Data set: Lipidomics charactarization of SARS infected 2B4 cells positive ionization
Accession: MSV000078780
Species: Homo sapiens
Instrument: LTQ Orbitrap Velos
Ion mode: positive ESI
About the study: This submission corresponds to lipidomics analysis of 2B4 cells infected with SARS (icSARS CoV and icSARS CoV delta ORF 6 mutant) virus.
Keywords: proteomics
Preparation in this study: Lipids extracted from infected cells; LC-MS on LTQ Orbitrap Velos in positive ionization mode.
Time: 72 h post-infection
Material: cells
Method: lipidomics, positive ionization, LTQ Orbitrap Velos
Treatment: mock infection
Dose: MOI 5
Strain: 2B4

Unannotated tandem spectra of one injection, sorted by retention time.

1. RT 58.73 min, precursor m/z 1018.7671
m/z = 1000.7726 933.6351 838.8940 676.8480 882.4661 1001.6295 362.6530 929.5314 983.2587 694.8861 832.6949 532.5335 746.8630 881.6234
INTENSITY = 100.0 62.4 55.0 34.9 28.6 27.0 17.9 17.2 14.1 13.7 11.3 10.8 9.2 8.5

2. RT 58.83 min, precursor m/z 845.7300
m/z = 183.9913 185.0107 660.6072 827.7236 186.0031 786.6949 787.5829 683.6935 826.8518 704.8276 507.2407 785.7553 585.5823 828.4845
INTENSITY = 100.0 22.2 17.5 15.6 5.6 4.3 3.6 3.5 2.3 2.1 1.9 1.8 1.7 1.6

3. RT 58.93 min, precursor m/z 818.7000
m/z = 184.0234 185.0011 633.6163 800.7540 186.0079 759.6171 799.8952 677.6686 547.5729 801.6390 463.2116 694.6595 186.9942 703.5216
INTENSITY = 100.0 21.7 20.2 17.0 10.1 8.2 4.9 4.3 2.4 2.3 2.3 1.4 1.3 1.2

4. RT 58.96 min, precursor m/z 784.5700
m/z = 183.9977 725.5120 392.2684 446.3251 390.2442 724.5499 766.6018 643.6732 393.2977 601.5256 448.3680 395.3339 184.9302 599.5156
INTENSITY = 100.0 43.6 20.7 18.4 15.4 15.3 11.6 9.8 8.2 6.9 5.7 5.1 4.9 4.3

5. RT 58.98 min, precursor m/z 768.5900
m/z = 627.5614 183.9964 709.5434 725.5307 628.5092 341.2745 626.6495 585.5753 495.4730 523.5684 751.5585
INTENSITY = 100.0 32.6 26.3 3.4 3.1 1.3 1.3 1.2 1.1 1.1 1.1

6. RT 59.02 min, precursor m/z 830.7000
m/z = 668.6686 184.0075 689.6665 669.3052 185.0011 812.6857 771.4814 688.6725 645.5878 650.7229 687.7275
INTENSITY = 100.0 14.4 12.9 3.5 3.2 3.0 2.9 1.7 1.7 1.4 1.0

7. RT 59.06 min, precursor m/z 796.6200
m/z = 184.0196 737.5783 655.5899 634.6824 616.6356 459.2516 523.4738 615.6782 551.5244 738.6210 537.5174 264.2167 779.6031 549.4816
INTENSITY = 100.0 73.5 48.8 39.6 28.6 19.2 15.0 13.8 8.3 7.6 7.0 6.9 6.6 6.1

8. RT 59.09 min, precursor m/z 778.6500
m/z = 654.6472 392.2873 184.0114 387.2706 637.5698 743.6101 760.5760 185.0085 655.6477 390.2531 185.9950 761.5590 393.2808 418.2905
INTENSITY = 100.0 88.5 67.0 34.4 23.9 23.5 18.7 17.7 17.3 10.1 7.6 7.1 5.5 4.8

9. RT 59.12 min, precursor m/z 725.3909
m/z = 364.2348 666.5021 365.2499 351.3356 707.5013 362.2523 708.3657 361.2274 333.3225 682.4847 339.9434 627.5609 601.5207 669.5466
INTENSITY = 100.0 84.6 80.0 34.6 34.3 29.4 24.6 21.5 8.2 7.0 7.0 5.3 4.8 3.7

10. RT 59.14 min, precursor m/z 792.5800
m/z = 651.5560 184.0110 607.5746 733.5360 436.5170 606.5938 605.5552 612.6907 775.4778 774.4529 521.4788 668.7367 418.4454 264.2305
INTENSITY = 100.0 80.7 65.8 12.5 10.5 10.4 8.7 8.0 5.4 5.0 4.8 4.4 4.3 4.0

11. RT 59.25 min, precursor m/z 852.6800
m/z = 711.6502 184.0257 792.6566 793.6270 794.6188 712.3265 653.6629 834.6494 184.9292 425.4045
INTENSITY = 100.0 27.1 7.2 5.3 4.1 3.1 2.8 1.6 1.4 1.2

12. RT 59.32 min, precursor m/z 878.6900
m/z = 183.9674 737.6379 819.6035 761.5750 747.6796 742.6352 184.8374 861.6367 695.6878 605.5936 791.5896 579.5767 592.5051 810.6740
INTENSITY = 100.0 24.0 6.9 6.6 3.5 2.6 2.4 2.2 2.1 1.9 1.9 1.8 1.4 1.4

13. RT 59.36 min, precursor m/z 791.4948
m/z = 606.5761 435.4222 183.9966 417.4399 650.5353 605.5739 774.4683 321.9230 184.9854 731.5486 607.2044 773.5687 649.5518 732.6142
INTENSITY = 100.0 34.3 26.0 17.6 13.7 10.7 7.7 5.4 3.9 3.6 3.3 2.1 2.1 1.9

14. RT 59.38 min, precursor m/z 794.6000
m/z = 184.0056 653.5691 614.6401 735.5253 264.2228 794.6049 632.6490 616.6898 523.5390 376.3331 184.9348 521.5730 526.3955 777.6239
INTENSITY = 100.0 55.2 42.2 31.9 19.6 12.3 12.0 5.9 5.7 5.1 3.0 2.8 2.7 2.6

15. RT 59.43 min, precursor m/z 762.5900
m/z = 184.0128 185.0007 577.5275 185.9949 621.5913 378.2245 744.4362
INTENSITY = 100.0 25.8 21.8 9.8 3.4 1.7 1.0

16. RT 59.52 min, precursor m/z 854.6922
m/z = 183.9999 713.6581 796.6070 795.6078 794.4997 184.9559 655.6385 836.8694 504.3727 837.5898 712.7086 711.7477 592.5175 671.6357
INTENSITY = 100.0 63.7 9.4 9.4 8.1 4.6 4.5 3.2 2.8 2.6 2.5 1.5 1.4 1.4

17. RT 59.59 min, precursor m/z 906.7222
m/z = 183.9411 770.6358 888.7034 592.5806 824.5240 889.6688 765.7844 646.6368 821.4642 286.9785 723.6495 775.6951 283.0523 847.6755
INTENSITY = 100.0 10.0 6.4 5.9 5.4 4.8 4.5 3.9 3.8 3.6 3.5 3.3 2.2 2.1

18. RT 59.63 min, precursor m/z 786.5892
m/z = 184.0161 392.2914 395.3387 420.2884 474.3730 768.6365 448.3555 364.2462 367.3215 423.3830 645.6277 339.2645 184.8889 522.4392
INTENSITY = 100.0 75.6 25.8 20.1 19.8 17.3 15.9 10.4 5.0 4.8 3.9 3.0 2.6 1.9

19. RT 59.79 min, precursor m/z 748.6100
m/z = 184.0173 364.2203 385.2422 607.5738 730.5247 184.9971 390.2674 186.0227 563.5630 364.9279 605.6073 606.6058 266.2794 705.4604
INTENSITY = 100.0 45.2 17.0 15.0 8.9 8.3 3.6 2.8 2.7 2.3 1.4 1.3 1.3 1.3

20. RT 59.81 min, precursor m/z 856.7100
m/z = 183.9993 838.7166 715.6766 797.5974 184.9870 676.7106 694.7632 796.6685 821.6590 769.4620 839.6946 798.6314 791.6085 770.4249
INTENSITY = 100.0 95.5 34.0 21.9 13.4 13.1 10.6 10.1 5.9 5.8 4.4 4.0 3.8 2.2

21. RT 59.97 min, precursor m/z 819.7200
m/z = 183.9880 184.9890 801.7421 185.9968 634.6972 463.2668 800.7500 760.5749 678.7010 695.6381 673.6492 802.6864
INTENSITY = 100.0 25.4 13.3 7.1 5.4 3.3 3.3 2.6 2.5 1.4 1.4 1.3

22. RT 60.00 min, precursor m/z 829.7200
m/z = 184.0155 811.7143 688.6472 184.9890 771.5358 630.6910 667.7413 770.6215 812.6511
INTENSITY = 100.0 17.5 15.6 5.3 3.8 2.2 1.9 1.4 1.1

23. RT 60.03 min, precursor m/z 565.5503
m/z = 309.2496 253.2752 291.2665 297.3021 565.5478 169.1146 183.1290 239.1998 155.1509 197.2262 141.0651 127.0737 547.4996 113.1386
INTENSITY = 100.0 49.5 40.6 35.6 35.0 27.1 22.9 18.6 18.2 17.2 16.5 14.5 10.3 8.3

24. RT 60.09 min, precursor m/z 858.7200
m/z = 184.0206 840.7505 717.7057 815.6649 282.9907 185.0029 474.4421 696.6962 599.5344 673.5715 816.6959 799.6226 577.5452 186.0404
INTENSITY = 100.0 44.0 36.8 29.3 23.4 20.6 16.7 15.1 10.9 10.9 10.0 9.8 8.1 6.7

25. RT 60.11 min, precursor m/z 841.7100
m/z = 661.6802 184.0050 660.6904 782.6383 781.6615 679.6818 659.6707 656.5932 678.6896 823.7249 677.6649 783.5712 658.6959 662.7180
INTENSITY = 100.0 87.8 74.7 69.1 64.0 42.4 40.5 33.0 32.0 29.1 16.5 16.3 12.0 10.3

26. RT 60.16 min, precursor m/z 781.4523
m/z = 407.3698 389.3548 764.4224 656.6298 657.6272 339.9319 721.4810 722.4980 763.7607 183.9936 640.6511 392.2487 420.3099 393.2546
INTENSITY = 100.0 45.9 30.5 28.6 19.3 14.0 13.0 10.2 7.0 6.7 6.5 5.6 4.7 3.5

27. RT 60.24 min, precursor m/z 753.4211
m/z = 392.2885 393.2817 379.3580 735.6873 361.2831 612.5637 362.2814 364.2656 736.4285 365.3260 390.3226 340.0602 710.5794 697.6633
INTENSITY = 100.0 90.7 61.9 46.7 45.5 30.4 24.6 21.2 20.8 13.2 12.9 11.7 8.4 8.1

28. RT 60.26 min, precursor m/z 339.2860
m/z = 265.2259 321.3123 322.3098 339.2911 247.2037 303.2831 304.2999 135.0626 95.0951 121.0780 149.1011 109.0902 97.1176 163.1299
INTENSITY = 100.0 83.9 54.8 50.3 50.2 43.4 25.3 21.3 20.2 19.3 15.0 13.4 13.1 12.8

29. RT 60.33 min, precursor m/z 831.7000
m/z = 184.0038 184.9957 690.6553 813.7226 669.6898 705.5920 772.5185 355.0193 186.0269 812.7301 648.6334 646.6647 773.5081 689.6389
INTENSITY = 100.0 12.3 10.3 6.5 6.5 4.4 2.5 2.0 1.8 1.6 1.1 1.1 1.1 1.1

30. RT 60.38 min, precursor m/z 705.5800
m/z = 183.9998 579.3476 687.5796 184.9905 564.6036 186.0006 453.2109 649.5124 365.2424 580.3447
INTENSITY = 100.0 18.8 11.1 7.7 3.2 2.5 1.6 1.1 1.1 1.1

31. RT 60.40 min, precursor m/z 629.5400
m/z = 341.2790 342.2740 345.2551 343.2948 271.2209 289.2215 264.2296 280.2544 612.6110 611.5867 267.2446 555.5070 281.2683 327.3288
INTENSITY = 100.0 38.7 26.5 22.2 10.2 6.3 6.2 5.7 4.6 4.4 4.3 3.6 3.5 3.4

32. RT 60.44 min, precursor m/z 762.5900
m/z = 184.0419 577.5571 185.0198 621.6419 186.0093 378.2622 744.6534
INTENSITY = 100.0 25.4 24.8 9.7 9.4 2.8 1.8

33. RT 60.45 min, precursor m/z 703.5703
m/z = 183.9960 685.5757 364.2326 365.2394 339.2477 340.3242
INTENSITY = 100.0 17.7 11.1 11.1 2.8 2.4

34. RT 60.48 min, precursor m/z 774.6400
m/z = 184.0073 633.6163 390.2403 731.5254 385.2462 185.0123 756.6218 589.5753 510.3941
INTENSITY = 100.0 13.6 11.9 6.0 3.5 3.0 2.5 2.4 1.3

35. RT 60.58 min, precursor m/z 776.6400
m/z = 184.0273 392.2893 591.5740 385.2670 390.2770 758.5913 635.5916 184.9599 387.2842 577.5650 652.6234 733.6053 186.0504 538.5668
INTENSITY = 100.0 32.5 16.1 11.7 11.7 7.1 6.0 5.8 3.7 3.3 3.0 2.2 1.7 1.3

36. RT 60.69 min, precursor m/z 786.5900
m/z = 184.0086 392.2744 448.3412 395.3239 768.6818 420.3801 474.3942 184.8430 522.4055 645.6728 339.2609 364.3267 601.6295 504.3729
INTENSITY = 100.0 23.6 12.5 8.6 6.8 3.9 2.7 2.7 2.4 2.1 2.1 1.6 1.5 1.4

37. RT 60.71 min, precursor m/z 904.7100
m/z = 183.9981 768.5562 845.6334 887.8046 763.7411 594.5861 605.6651 844.6062 721.7369 782.6916 886.7744 822.7515 592.4416 185.0090
INTENSITY = 100.0 15.4 11.9 9.3 5.3 4.2 3.9 3.6 3.4 3.0 2.4 1.9 1.5 1.5

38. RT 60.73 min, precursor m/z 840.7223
m/z = 184.0718 292.2977 657.6300 146.9805 293.3016 655.5555 781.6212 310.3056 294.3015 280.2974 185.0754 466.8100 95.0849 281.3043
INTENSITY = 100.0 64.3 47.2 20.2 19.0 12.3 10.9 6.7 5.7 5.5 5.5 5.2 5.2 4.3

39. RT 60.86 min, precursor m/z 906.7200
m/z = 184.0084 646.5903 770.7751 847.6993 888.9014 889.8095 429.1895 620.5659 824.8004 821.6229 723.8049 185.0856 765.7295 594.6039
INTENSITY = 100.0 6.5 6.1 5.7 5.1 5.1 4.7 4.0 3.8 3.8 3.6 3.6 3.4 3.2

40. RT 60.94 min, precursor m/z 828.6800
m/z = 184.0209 687.6578 666.6841 629.5493 810.6357 769.5018 643.6573 504.3915 560.4587 811.6699 645.6505 564.5249 770.4751 575.4738
INTENSITY = 100.0 41.1 20.5 11.9 6.1 4.3 2.7 2.0 1.7 1.6 1.5 1.3 1.3 1.2

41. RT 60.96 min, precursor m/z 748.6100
m/z = 184.0015 364.2252 385.2421 607.5734 730.5359 184.9553 390.2615 563.5726 186.0214 705.4645 606.6049 266.2645 605.5664 510.4541
INTENSITY = 100.0 61.5 21.0 16.7 11.7 10.0 5.5 3.2 2.9 2.4 2.2 2.0 1.8 1.7

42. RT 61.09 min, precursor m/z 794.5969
m/z = 184.0019 653.5767 735.5587 614.6653 670.6434 264.1963 648.6559 632.7046 523.4749 647.6104 669.7000 184.8840 776.5323 549.4916
INTENSITY = 100.0 56.8 31.4 19.4 9.0 8.5 7.9 6.7 6.3 5.3 3.7 3.3 2.9 2.7

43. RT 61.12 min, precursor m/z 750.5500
m/z = 364.2301 390.2690 387.2679 732.5446 392.2566 609.5413 361.2341 184.0240 365.2653 359.2823 626.6360 366.3398 184.9910 266.3019
INTENSITY = 100.0 61.4 42.1 29.8 20.2 18.9 15.1 11.8 6.4 6.2 4.7 3.9 3.6 3.2

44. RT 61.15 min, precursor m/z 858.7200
m/z = 184.0203 696.7206 185.0137 185.9902 283.0056 474.4664 673.5711 593.5493 840.7494 717.7245 697.5843 799.5414 771.5858 577.5980
INTENSITY = 100.0 95.8 20.2 3.7 2.9 2.5 2.4 2.3 2.3 2.0 1.9 1.4 1.2 1.2

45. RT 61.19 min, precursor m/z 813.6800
m/z = 184.0011 628.5583 795.7523 475.3535 474.3948 755.5339 627.4716 754.5855 208.0123 606.5933 726.6133 771.6113 476.3915 753.7621
INTENSITY = 100.0 72.0 33.7 14.9 9.3 8.6 7.7 6.5 3.6 3.2 2.9 2.8 2.8 2.8

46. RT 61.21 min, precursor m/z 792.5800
m/z = 651.5820 184.0365 607.6017 733.5771 606.6174 605.5487 521.5112 669.6522 668.7065 774.5358 792.5722 647.7294 612.6981 185.0253
INTENSITY = 100.0 78.4 67.0 14.5 11.0 8.8 7.1 6.4 6.2 5.8 5.7 4.8 4.1 3.0

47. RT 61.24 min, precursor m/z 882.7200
m/z = 183.9845 622.4952 741.7057 184.9949 823.6924 623.4735 282.9773 795.6270 864.7938 621.4819 186.0638 287.0034 740.9210 600.5132
INTENSITY = 100.0 18.1 14.2 9.8 9.3 7.2 5.9 5.4 5.0 4.6 3.7 3.5 3.2 3.1

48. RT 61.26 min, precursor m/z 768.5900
m/z = 627.5361 709.5167 184.0233 725.6010 628.4980 710.5146 495.4422 585.5314 523.5051 341.3305
INTENSITY = 100.0 33.8 31.3 2.6 2.6 1.5 1.4 1.3 1.1 1.1

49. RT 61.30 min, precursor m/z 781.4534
m/z = 407.3921 389.3811 722.5588 721.4975 764.4899 763.8307 656.6377 657.6355 640.6611 392.2440 339.9774 393.2347 183.9686 420.2934
INTENSITY = 100.0 37.2 27.1 24.7 23.0 20.4 17.4 14.9 14.6 13.0 11.5 11.4 11.0 9.3

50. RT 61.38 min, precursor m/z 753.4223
m/z = 392.2895 393.2775 379.3578 361.2854 735.5234 362.2452 736.4612 612.5493 364.2449 697.6689 365.2440 339.9592 390.3359 710.5389
INTENSITY = 100.0 96.8 63.8 44.4 40.7 30.0 30.0 25.6 21.0 19.5 17.1 13.3 10.8 9.5

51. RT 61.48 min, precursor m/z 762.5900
m/z = 184.0031 184.9974 577.5424 621.6234 186.0095 378.2443 744.5413
INTENSITY = 100.0 25.9 24.7 16.3 9.8 2.7 1.6

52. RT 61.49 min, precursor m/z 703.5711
m/z = 184.0063 685.6055 364.2468 365.2902 339.2827 340.2843 605.5287
INTENSITY = 100.0 20.5 13.6 11.5 3.5 3.2 1.3

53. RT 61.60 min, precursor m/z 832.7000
m/z = 183.9983 691.6776 184.9995 186.0293 773.5928 690.7324 706.5570 832.6895 814.7462 355.0356 689.7805 745.4808 815.6325
INTENSITY = 100.0 24.9 21.4 4.4 3.2 2.9 2.4 2.4 2.0 1.8 1.6 1.2 1.1

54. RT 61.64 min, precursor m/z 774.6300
m/z = 183.9839 633.5931 390.2353 731.4833 385.3021 184.8802 756.5533 589.6187 462.4323 732.5071 510.3905
INTENSITY = 100.0 15.8 14.3 8.2 4.5 4.1 3.6 2.3 1.3 1.2 1.1

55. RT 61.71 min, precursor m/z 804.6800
m/z = 184.0047 605.5818 663.6664 745.4785 619.6686 184.9774 786.5856 420.3050 621.4978 746.5566 385.3187 787.5987 680.6855 186.0600
INTENSITY = 100.0 29.6 13.0 8.7 5.5 4.9 3.9 3.2 2.4 2.3 1.7 1.7 1.5 1.5

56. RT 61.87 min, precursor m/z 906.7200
m/z = 183.9796 594.4859 770.6182 646.5888 847.5071 283.0582 821.6468 723.7954 888.6634 889.8121 647.6073 287.1596 824.6207 552.1298
INTENSITY = 100.0 13.1 10.5 7.5 5.6 4.5 4.4 3.9 3.8 3.6 3.3 2.9 2.5 2.5

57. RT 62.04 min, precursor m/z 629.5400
m/z = 341.2607 342.2807 345.2544 343.2788 264.2083 271.2665 289.2176 292.2881 611.5297 267.2133 555.4954 278.3152 265.1967 203.1019
INTENSITY = 100.0 38.1 27.8 21.9 7.6 7.4 7.1 6.0 5.2 4.4 4.3 4.2 3.5 3.2

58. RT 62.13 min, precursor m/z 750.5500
m/z = 364.2459 390.2632 387.2770 732.5530 392.2770 609.5587 361.2672 184.0038 365.2517 359.2354 626.5469 366.2537 386.3593 479.3474
INTENSITY = 100.0 57.8 45.4 27.2 23.3 19.2 15.2 9.7 7.2 6.6 4.2 3.4 3.2 2.7

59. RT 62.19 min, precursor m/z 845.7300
m/z = 184.0262 704.7141 827.7518 660.6396 185.0035 185.9943 585.5985 507.2185 683.7314 786.6719 827.0952 731.5368 505.2735 787.6625
INTENSITY = 100.0 67.0 33.1 25.9 24.7 9.1 6.4 6.4 6.2 5.5 4.8 4.5 4.3 4.2

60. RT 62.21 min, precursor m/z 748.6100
m/z = 184.0177 364.2455 385.2523 607.6591 730.5312 184.9557 390.2700 563.6280 705.5673 186.0238 605.6337 266.3137 606.5932 625.6609
INTENSITY = 100.0 98.9 36.5 20.6 17.4 12.4 6.5 5.5 4.3 3.7 2.6 2.6 2.4 1.8

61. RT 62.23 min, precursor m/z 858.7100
m/z = 184.0089 696.7228 282.9794 841.6970 185.0095 577.5322 599.5032 561.5069 799.6223 673.6050 474.3590 186.0174 840.6688 771.5119
INTENSITY = 100.0 39.6 31.3 24.9 22.8 15.4 15.1 14.8 12.1 12.1 9.5 8.2 7.3 6.3

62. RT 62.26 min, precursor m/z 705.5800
m/z = 184.0157 687.6046 579.3605 184.9620 564.5608 185.9975 453.2315
INTENSITY = 100.0 12.8 11.5 8.3 2.6 2.3 1.2

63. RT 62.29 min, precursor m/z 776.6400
m/z = 183.9964 392.2758 591.5830 385.2641 390.2586 758.5704 635.5483 387.2665 577.5447 185.0002 733.5776 652.5810 391.2453 759.6021
INTENSITY = 100.0 75.8 42.3 29.0 26.9 17.3 12.5 10.6 7.0 6.5 4.7 4.6 2.9 1.9

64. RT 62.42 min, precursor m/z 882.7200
m/z = 184.0311 622.5291 882.7256 823.6714 623.6022 283.0620 741.8204 795.5551 185.0760 864.7277 681.7016 621.6165 197.0767 847.4953
INTENSITY = 100.0 34.6 29.0 18.3 16.3 11.8 11.7 11.5 11.1 9.1 7.8 7.4 7.2 6.2

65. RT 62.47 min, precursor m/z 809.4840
m/z = 435.4152 417.4180 792.3057 749.5010 339.9432 750.5416 183.9935 625.5647 626.5444 436.2078 291.2944 305.2586 628.7104
INTENSITY = 100.0 42.8 19.7 13.0 11.7 8.5 8.2 1.9 1.6 1.3 1.3 1.2 1.1

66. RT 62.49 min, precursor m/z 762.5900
m/z = 183.9969 184.9892 577.5173 621.5903 185.9924 378.2374 744.4886 385.2212
INTENSITY = 100.0 26.9 25.8 10.0 9.8 2.9 1.5 1.0

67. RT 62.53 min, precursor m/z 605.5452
m/z = 605.5508 265.1839 267.2093 321.2289 247.1743 531.4862 266.1750 341.2650 249.2010 135.0400 549.4579 587.5594 137.0995 149.0487
INTENSITY = 100.0 33.7 12.3 7.5 7.3 6.8 3.2 3.1 2.3 2.1 2.1 2.1 2.0 1.9

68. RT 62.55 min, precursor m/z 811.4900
m/z = 437.4375 435.4326 436.4518 751.5309 794.4817 417.4196 419.4391 183.9796 630.6310 752.5716 418.3885 631.6550 648.6202 793.7441
INTENSITY = 100.0 94.2 63.7 49.1 48.2 45.1 42.8 38.4 36.3 30.7 28.2 18.0 16.1 15.2

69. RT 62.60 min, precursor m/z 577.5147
m/z = 265.2024 239.1800 321.2557 247.1868 503.4852 237.1626 559.4957 135.0595 151.1592 165.1002 149.0571 123.0272 521.5978 137.0892
INTENSITY = 100.0 56.4 30.9 23.7 18.7 12.2 10.6 8.5 7.9 7.8 7.3 6.2 5.9 5.4

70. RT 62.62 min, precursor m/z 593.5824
m/z = 337.3056 281.2382 585.0818 319.3250 297.2300 183.1334 211.1566 197.1412 169.2048 141.0894 155.1328 225.1830 309.3015 239.1863
INTENSITY = 100.0 60.4 52.4 48.0 39.7 36.5 34.2 33.4 30.0 25.9 25.1 24.9 23.7 22.5

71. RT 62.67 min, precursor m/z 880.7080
m/z = 183.9934 821.6671 621.5502 579.5994 594.5538 739.6203 286.9097 820.7090 607.6614 863.7241 862.8000 793.4930 283.0393 184.8786
INTENSITY = 100.0 22.9 10.1 5.9 5.2 4.1 3.8 3.7 3.5 2.8 2.7 2.6 2.1 1.6

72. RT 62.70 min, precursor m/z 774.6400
m/z = 184.0054 390.2693 633.6162 731.5259 385.2518 774.6296 184.9535 756.5328 589.5596 732.5981 186.0394
INTENSITY = 100.0 18.6 13.9 8.6 6.5 3.7 3.7 3.5 2.9 1.0 1.0

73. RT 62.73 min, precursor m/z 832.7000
m/z = 184.0000 184.9787 691.6640 773.4741 706.5369 185.9848 814.6199 561.5110 690.7056 647.5656 355.0739 745.5743 448.3476 815.6259
INTENSITY = 100.0 20.2 13.6 7.1 4.7 4.2 4.0 2.4 2.3 2.2 2.2 2.0 1.8 1.7

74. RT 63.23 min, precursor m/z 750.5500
m/z = 364.2565 390.2775 387.2786 732.5678 392.2876 609.5717 361.2489 184.0117 365.3116 359.2347 626.6744 707.5256 266.2642 184.9936
INTENSITY = 100.0 61.0 45.8 30.1 20.8 19.5 15.6 7.8 6.6 4.8 4.6 4.1 3.4 3.1

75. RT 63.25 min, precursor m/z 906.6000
m/z = 183.9646 770.6995 646.6048 594.5728 847.7111 888.8260 605.6192 824.6719 889.6086 821.6912 871.8284 429.0283 848.4129 624.5673
INTENSITY = 100.0 32.8 24.6 19.9 17.2 12.1 11.6 10.1 8.8 8.5 8.5 7.9 7.8 6.2

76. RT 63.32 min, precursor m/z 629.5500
m/z = 341.2656 342.2558 345.2346 343.2960 271.1834 289.1985 267.2120 611.5051 612.4875 573.5714 555.5083 203.1402 339.3781 201.1653
INTENSITY = 100.0 37.5 25.1 21.2 9.7 7.6 5.9 4.7 3.9 3.3 3.2 3.1 3.0 2.9

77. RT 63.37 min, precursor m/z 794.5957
m/z = 183.9974 653.5606 735.5421 523.4794 614.6342 549.5039 521.5182 670.7462 648.6512 184.8218 632.6346 535.5882 495.5397 647.6981
INTENSITY = 100.0 70.4 34.4 16.8 10.7 6.9 6.6 5.2 4.3 3.7 3.6 3.4 3.3 3.1

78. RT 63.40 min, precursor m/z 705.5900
m/z = 184.0209 579.3677 687.5902 185.0026 564.5111 186.0286 453.2727 580.3177
INTENSITY = 100.0 11.8 11.4 7.0 2.8 2.3 1.4 1.0

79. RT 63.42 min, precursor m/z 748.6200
m/z = 184.0119 364.2390 385.2739 607.5671 730.5850 184.9834 390.2615 186.0174 563.5466 748.6272 705.5473 605.6009 266.3243 359.2873
INTENSITY = 100.0 93.6 36.9 19.9 16.9 13.0 7.1 5.1 4.4 4.4 3.3 2.9 2.4 2.1

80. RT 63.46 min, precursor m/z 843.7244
m/z = 183.9978 825.7112 505.2235 459.3004 784.5510 785.5397 826.6853 184.8712 658.6630 506.2302 702.6604 729.5789 783.6999 719.7153
INTENSITY = 100.0 33.0 10.3 5.6 3.4 3.0 2.6 2.5 2.1 2.0 1.7 1.7 1.6 1.5

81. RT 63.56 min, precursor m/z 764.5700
m/z = 623.5157 184.0150 378.2589 579.5490 493.4674 521.5118 746.5858 184.9960 387.3051 577.5380 186.0291 605.6314 705.5989 519.5580
INTENSITY = 100.0 27.1 20.0 18.9 15.4 11.8 11.5 8.1 6.9 6.9 6.5 5.3 5.2 4.8

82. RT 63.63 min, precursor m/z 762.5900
m/z = 184.0055 577.5322 185.0004 186.0113 621.5932 378.2665 744.5408 385.3693
INTENSITY = 100.0 29.5 27.2 10.5 5.6 3.5 1.5 1.2

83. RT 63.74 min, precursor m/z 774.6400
m/z = 184.0181 390.2611 633.5806 731.5012 385.2267 756.4879 185.0034 589.5498 732.6069 510.4822 757.5804 651.5897
INTENSITY = 100.0 18.6 12.3 10.8 5.6 4.1 2.9 2.6 2.1 1.7 1.5 1.1

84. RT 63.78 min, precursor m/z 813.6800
m/z = 184.0245 628.5737 795.6854 755.5223 627.6378 475.2854 207.9412 726.5816 771.5635 659.6880 606.6414 754.6260 796.6642 715.6232
INTENSITY = 100.0 82.1 26.7 12.7 8.9 7.1 5.9 5.8 3.9 3.9 3.8 3.8 3.4 3.3

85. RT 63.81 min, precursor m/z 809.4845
m/z = 750.5654 749.5676 435.4423 184.0491 417.4373 684.8085 626.5504 792.5733 625.5421 537.5164 628.6601 791.4943 538.6067 685.7832
INTENSITY = 100.0 82.9 55.4 53.5 26.5 17.4 16.9 16.2 14.3 11.6 11.1 10.2 10.2 10.1

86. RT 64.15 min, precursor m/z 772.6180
m/z = 184.0288 631.6003 729.5171 754.5065 713.5873 508.2699 459.2438 504.3458 433.2938 434.3394 600.5644 755.5213 460.2081 730.6038
INTENSITY = 100.0 22.2 12.6 3.1 3.0 2.6 2.5 2.3 1.7 1.7 1.7 1.6 1.5 1.4

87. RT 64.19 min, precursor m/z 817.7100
m/z = 184.0105 632.6076 799.7117 758.5829 676.6729 759.5518 800.6573 184.9721 496.4872 550.5901 495.5120 801.6353 236.0288 505.3336
INTENSITY = 100.0 19.2 15.7 12.9 11.3 9.3 7.3 6.8 5.8 3.4 3.1 2.5 2.3 2.3

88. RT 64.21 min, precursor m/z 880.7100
m/z = 183.9805 821.5878 621.5002 863.6900 286.9914 579.5557 607.6013 535.4888 793.5125 455.3108 581.4869 713.5031 282.9771 511.3162
INTENSITY = 100.0 57.4 46.3 36.7 22.1 19.9 19.2 16.3 13.0 9.9 9.4 8.3 7.4 7.2

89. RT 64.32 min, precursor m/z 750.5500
m/z = 364.2509 390.2698 387.2573 732.5451 392.2773 609.5518 361.2403 365.2435 184.0232 359.2542 626.5139 366.2522 707.5267 266.3197
INTENSITY = 100.0 61.5 47.8 32.1 22.9 18.4 14.5 7.9 7.5 5.5 4.3 3.5 3.4 2.9

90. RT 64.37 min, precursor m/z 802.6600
m/z = 184.0297 661.6624 520.6780 603.6519 759.5261 617.5419 784.6758 418.3904 743.5042 185.0402 640.7216 785.6884 339.3182 744.6946
INTENSITY = 100.0 38.8 17.1 6.5 6.3 6.3 4.9 3.1 3.1 2.9 2.5 2.4 1.7 1.5

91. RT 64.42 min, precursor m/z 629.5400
m/z = 341.2924 342.2989 345.2585 343.2773 271.1842 289.2022 267.2865 611.6505 555.5297 163.0825 339.3004 346.2494 573.6196 327.3225
INTENSITY = 100.0 38.5 24.9 23.1 11.5 7.3 5.7 4.7 4.4 3.3 3.1 3.0 2.9 2.9
